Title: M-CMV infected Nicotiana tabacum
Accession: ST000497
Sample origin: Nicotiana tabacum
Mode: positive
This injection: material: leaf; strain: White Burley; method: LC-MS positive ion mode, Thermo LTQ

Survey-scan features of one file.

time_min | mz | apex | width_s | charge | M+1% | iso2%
5.35 | 881.6 | 1.8e4 | 3 | - | - | -
5.35 | 334.2 | 1.3e4 | 3 | - | - | -
5.35 | 622.6 | 1.1e4 | 6 | - | - | -
5.35 | 971.3 | 1.1e4 | 3 | - | - | -
5.35 | 900.8 | 8.9e3 | 3 | - | - | -
5.35 | 643.8 | 1.7e4 | 4 | - | - | -
5.35 | 924.9 | 1.1e4 | 11 | 1 | 88 | -
5.35 | 738.7 | 1.0e4 | 4 | - | - | -
5.35 | 503.6 | 1.0e4 | 3 | - | - | -
5.35 | 642.6 | 1.0e4 | 9 | - | - | -
5.36 | 550.9 | 4.7e4 | 2 | 1 | 55 | -
5.36 | 421.4 | 3.0e4 | 1 | - | - | -
5.36 | 838.0 | 1.0e4 | 4 | - | - | -
5.36 | 830.4 | 9.2e3 | 2 | - | - | -
5.38 | 160.4 | 1.7e4 | 2 | - | - | -
5.38 | 312.4 | 1.5e4 | 6 | - | - | -
5.38 | 903.9 | 1.1e4 | 8 | - | - | -
5.38 | 892.8 | 9.7e3 | 2 | - | - | -
5.38 | 866.6 | 8.8e3 | 11 | - | - | -
5.38 | 322.3 | 5.0e4 | 2 | - | - | -
5.38 | 626.3 | 2.5e4 | 4 | - | - | -
5.38 | 631.8 | 2.5e4 | 6 | - | - | -
5.38 | 226.5 | 2.0e4 | 2 | - | - | -
5.38 | 639.8 | 1.8e4 | 9 | - | - | -
5.38 | 225.3 | 1.7e4 | 4 | - | - | -
5.38 | 388.3 | 1.6e4 | 3 | - | - | -
5.38 | 880.9 | 1.5e4 | 4 | - | - | -
5.38 | 757.2 | 1.3e4 | 5 | - | - | -
5.38 | 393.4 | 1.3e4 | 3 | - | - | -
5.38 | 259.3 | 1.3e4 | 4 | - | - | -
5.38 | 828.0 | 1.2e4 | 5 | - | - | -
5.38 | 850.2 | 1.2e4 | 4 | - | - | -
5.38 | 911.7 | 1.2e4 | 5 | - | - | -
5.38 | 761.9 | 1.1e4 | 7 | - | - | -
5.38 | 352.6 | 1.0e4 | 6 | - | - | -
5.38 | 894.8 | 9.6e3 | 5 | - | - | -
5.38 | 427.5 | 9.0e3 | 4 | - | - | -
5.38 | 253.3 | 8.8e3 | 6 | - | - | -
5.39 | 310.2 | 5.1e4 | 2 | - | - | -
5.39 | 369.3 | 5.0e4 | 2 | 1 | 29 | -
5.39 | 385.7 | 4.0e4 | 3 | - | - | -
5.39 | 353.4 | 2.3e4 | 2 | - | - | -
5.39 | 970.8 | 1.2e4 | 3 | - | - | -
5.39 | 893.8 | 1.0e4 | 2 | - | - | -
5.39 | 359.4 | 9.7e3 | 3 | - | - | -
5.39 | 354.5 | 9.2e3 | 7 | - | - | -
5.40 | 904.6 | 1.7e4 | 9 | - | - | -
5.40 | 387.3 | 1.6e4 | 3 | - | - | -
5.40 | 903.1 | 1.5e4 | 2 | - | - | -
5.40 | 927.8 | 1.4e4 | 4 | - | - | -
5.40 | 854.6 | 1.2e4 | 3 | - | - | -
5.40 | 583.0 | 1.1e4 | 5 | - | - | -
5.40 | 798.3 | 9.9e3 | 5 | - | - | -
5.40 | 897.8 | 9.5e3 | 3 | - | - | -
5.40 | 511.5 | 5.2e4 | 2 | 1 | 43 | -
5.40 | 751.7 | 3.1e4 | 2 | - | - | -
5.40 | 506.2 | 3.0e4 | 2 | - | - | -
5.40 | 959.8 | 1.6e4 | 6 | - | - | -
5.40 | 924.4 | 1.2e4 | 3 | - | - | -
5.40 | 445.4 | 8.9e3 | 6 | - | - | -
5.41 | 960.4 | 5.6e4 | 6 | 1 | 58 | 26
5.41 | 403.2 | 4.7e4 | 2 | 1 | 31 | -
5.41 | 420.2 | 3.5e4 | 2 | - | - | -
5.41 | 717.7 | 2.6e4 | 2 | 1 | 66 | -
5.41 | 541.8 | 2.4e4 | 2 | 1 | 39 | -
5.41 | 652.3 | 2.3e4 | 2 | - | - | -
5.41 | 233.2 | 2.1e4 | 2 | - | - | -
5.41 | 606.9 | 1.9e4 | 4 | - | - | -
5.41 | 834.5 | 1.9e4 | 10 | 1 | 82 | -
5.41 | 206.1 | 1.8e4 | 2 | - | - | -
5.41 | 299.2 | 1.8e4 | 3 | - | - | -
5.41 | 419.5 | 1.7e4 | 2 | - | - | -
5.41 | 396.5 | 1.6e4 | 5 | - | - | -
5.41 | 697.8 | 1.6e4 | 6 | - | - | -
5.41 | 526.5 | 1.2e4 | 3 | - | - | -
5.41 | 409.4 | 1.1e4 | 4 | - | - | -
5.41 | 906.4 | 1.1e4 | 3 | - | - | -
5.41 | 732.7 | 1.1e4 | 5 | 1 | 54 | -
5.41 | 609.7 | 1.0e4 | 7 | - | - | -
5.41 | 875.9 | 9.1e3 | 6 | - | - | -
5.41 | 406.4 | 9.1e3 | 4 | - | - | -
5.41 | 147.2 | 8.9e3 | 9 | - | - | -
5.42 | 215.3 | 2.7e4 | 2 | - | - | -
5.42 | 231.3 | 2.6e4 | 2 | - | - | -
5.42 | 693.4 | 1.9e4 | 3 | - | - | -
5.42 | 765.4 | 1.5e4 | 1 | - | - | -
5.42 | 783.9 | 1.4e4 | 4 | - | - | -
5.42 | 690.1 | 1.0e4 | 3 | - | - | -
5.42 | 946.9 | 9.2e3 | 3 | - | - | -
5.42 | 663.6 | 2.6e4 | 3 | - | - | -
5.42 | 845.9 | 1.4e4 | 4 | - | - | -
5.42 | 462.5 | 1.3e4 | 2 | - | - | -
5.42 | 481.9 | 1.2e4 | 2 | - | - | -
5.42 | 824.7 | 1.2e4 | 12 | - | - | -
5.42 | 745.8 | 1.0e4 | 2 | - | - | -
5.43 | 95.3 | 2.1e4 | 2 | - | - | -
5.43 | 286.4 | 1.9e4 | 5 | - | - | -
5.43 | 910.8 | 1.7e4 | 2 | - | - | -
5.43 | 737.8 | 1.3e4 | 4 | - | - | -
5.43 | 628.5 | 9.1e3 | 6 | - | - | -
5.44 | 345.5 | 4.8e4 | 2 | - | - | -
5.44 | 935.5 | 2.4e4 | 4 | - | - | -
5.44 | 592.5 | 1.3e4 | 5 | - | - | -
5.44 | 394.4 | 1.3e4 | 5 | - | - | -
5.44 | 738.8 | 1.1e4 | 1 | - | - | -
5.44 | 914.0 | 1.1e4 | 8 | - | - | -
5.44 | 739.8 | 1.0e4 | 4 | - | - | -
5.44 | 979.4 | 9.3e3 | 2 | - | - | -
5.45 | 605.4 | 2.5e4 | 4 | - | - | -
5.45 | 860.7 | 1.8e4 | 6 | - | - | -
5.45 | 395.4 | 1.7e4 | 5 | - | - | -
5.45 | 390.4 | 1.6e4 | 17 | - | - | -
5.45 | 995.4 | 1.1e4 | 3 | - | - | -
5.45 | 836.5 | 1.1e4 | 8 | - | - | -
5.45 | 673.1 | 9.2e3 | 3 | - | - | -
5.45 | 214.3 | 2.2e4 | 1 | - | - | -
5.45 | 731.7 | 1.1e4 | 6 | - | - | -
5.46 | 297.3 | 4.7e4 | 3 | - | - | -
5.46 | 768.7 | 3.0e4 | 7 | 1 | 72 | -
5.46 | 817.8 | 2.1e4 | 4 | 1 | 72 | -
5.46 | 314.4 | 1.8e4 | 3 | - | - | -
5.46 | 348.2 | 1.4e4 | 3 | - | - | -
5.46 | 714.3 | 1.3e4 | 4 | - | - | -
5.46 | 895.8 | 1.1e4 | 3 | - | - | -
5.46 | 675.6 | 9.6e3 | 4 | - | - | -
5.46 | 564.5 | 9.5e3 | 2 | - | - | -
5.46 | 900.6 | 9.3e3 | 3 | - | - | -
5.47 | 268.3 | 5.4e4 | 3 | - | - | -
5.47 | 863.9 | 2.7e4 | 4 | - | - | -
5.47 | 819.8 | 2.6e4 | 5 | - | - | -
5.47 | 518.7 | 2.1e4 | 2 | 1 | 45 | -
5.47 | 269.3 | 2.1e4 | 3 | - | - | -
5.47 | 853.8 | 2.0e4 | 3 | - | - | -
5.47 | 770.6 | 1.7e4 | 2 | - | - | -
5.47 | 791.8 | 1.3e4 | 8 | - | - | -
5.47 | 836.9 | 1.3e4 | 2 | - | - | -
5.47 | 612.3 | 9.9e3 | 5 | - | - | -
5.47 | 644.7 | 9.3e3 | 2 | - | - | -
5.47 | 812.6 | 8.9e3 | 6 | - | - | -
5.47 | 751.7 | 2.6e4 | 3 | 1 | 62 | -
5.47 | 367.4 | 2.4e4 | 2 | - | - | -
5.47 | 880.5 | 2.1e4 | 5 | - | - | -
5.47 | 298.4 | 1.9e4 | 5 | - | - | -
5.47 | 807.7 | 1.2e4 | 5 | - | - | -
5.48 | 321.4 | 4.8e4 | 5 | - | - | -
5.48 | 300.3 | 3.5e4 | 2 | - | - | -
5.48 | 627.4 | 2.6e4 | 2 | - | - | -
5.48 | 576.8 | 2.5e4 | 3 | - | - | -
5.48 | 789.7 | 1.4e4 | 4 | 1 | 45 | -
5.48 | 750.7 | 9.0e3 | 4 | - | - | -
5.49 | 233.3 | 5.4e4 | 2 | - | - | -
5.49 | 397.2 | 4.7e4 | 2 | 1 | 18 | -
5.49 | 591.6 | 3.9e4 | 6 | - | - | -
5.49 | 315.5 | 3.3e4 | 2 | - | - | -
5.49 | 558.7 | 3.2e4 | 2 | - | - | -
5.49 | 231.4 | 2.8e4 | 2 | - | - | -
5.49 | 215.3 | 2.4e4 | 2 | - | - | -
5.49 | 606.9 | 2.0e4 | 2 | - | - | -
5.49 | 179.4 | 1.6e4 | 1 | - | - | -
5.49 | 579.5 | 1.4e4 | 3 | 1 | 59 | -
5.49 | 368.4 | 1.3e4 | 2 | - | - | -
5.49 | 90.2 | 1.1e4 | 5 | - | - | -
5.49 | 419.7 | 9.1e3 | 2 | - | - | -
5.49 | 133.1 | 8.8e3 | 6 | - | - | -
5.49 | 742.4 | 3.8e4 | 2 | 1 | 68 | -
5.49 | 845.7 | 2.9e4 | 4 | 1 | 66 | -
5.49 | 695.8 | 2.5e4 | 1 | 1 | 62 | -
5.49 | 689.8 | 2.3e4 | 2 | - | - | -
5.49 | 617.8 | 2.0e4 | 2 | - | - | -
5.49 | 687.7 | 1.9e4 | 2 | - | - | -
5.49 | 122.2 | 1.8e4 | 5 | - | - | -
5.49 | 618.7 | 1.7e4 | 3 | - | - | -
5.49 | 830.9 | 1.3e4 | 2 | - | - | -
5.49 | 892.4 | 9.5e3 | 5 | - | - | -
5.50 | 615.7 | 4.1e4 | 4 | 1 | 49 | -
5.50 | 619.5 | 3.3e4 | 3 | 1 | 62 | -
5.50 | 778.8 | 3.1e4 | 2 | - | - | -
5.50 | 775.9 | 2.7e4 | 6 | 1 | 60 | -
5.50 | 772.6 | 2.2e4 | 3 | - | - | -
5.50 | 963.2 | 1.8e4 | 3 | - | - | -
5.50 | 608.6 | 1.3e4 | 7 | - | - | -
5.50 | 362.8 | 1.0e4 | 3 | - | - | -
5.50 | 629.9 | 8.9e3 | 4 | - | - | -
5.51 | 542.6 | 4.1e4 | 2 | 1 | 33 | -
5.51 | 845.8 | 3.7e4 | 8 | 1 | 51 | -
5.51 | 777.9 | 3.1e4 | 4 | - | - | -
5.51 | 200.2 | 1.6e4 | 7 | - | - | -
5.51 | 710.7 | 1.1e4 | 2 | - | - | -
5.51 | 104.8 | 1.1e4 | 3 | - | - | -
5.51 | 393.3 | 2.8e4 | 2 | - | - | -
5.51 | 740.6 | 2.5e4 | 2 | 1 | 58 | -
5.51 | 773.8 | 2.4e4 | 3 | 1 | 48 | -
5.51 | 840.6 | 1.8e4 | 16 | - | - | -
5.51 | 736.9 | 1.5e4 | 4 | - | - | -
5.51 | 653.7 | 1.3e4 | 4 | - | - | -
5.52 | 848.8 | 4.4e4 | 4 | - | - | -
5.52 | 384.5 | 3.7e4 | 2 | - | - | -
5.52 | 555.0 | 2.7e4 | 4 | 1 | 51 | -
5.52 | 837.7 | 2.4e4 | 3 | - | - | -
5.52 | 660.7 | 2.0e4 | 1 | 1 | 61 | -
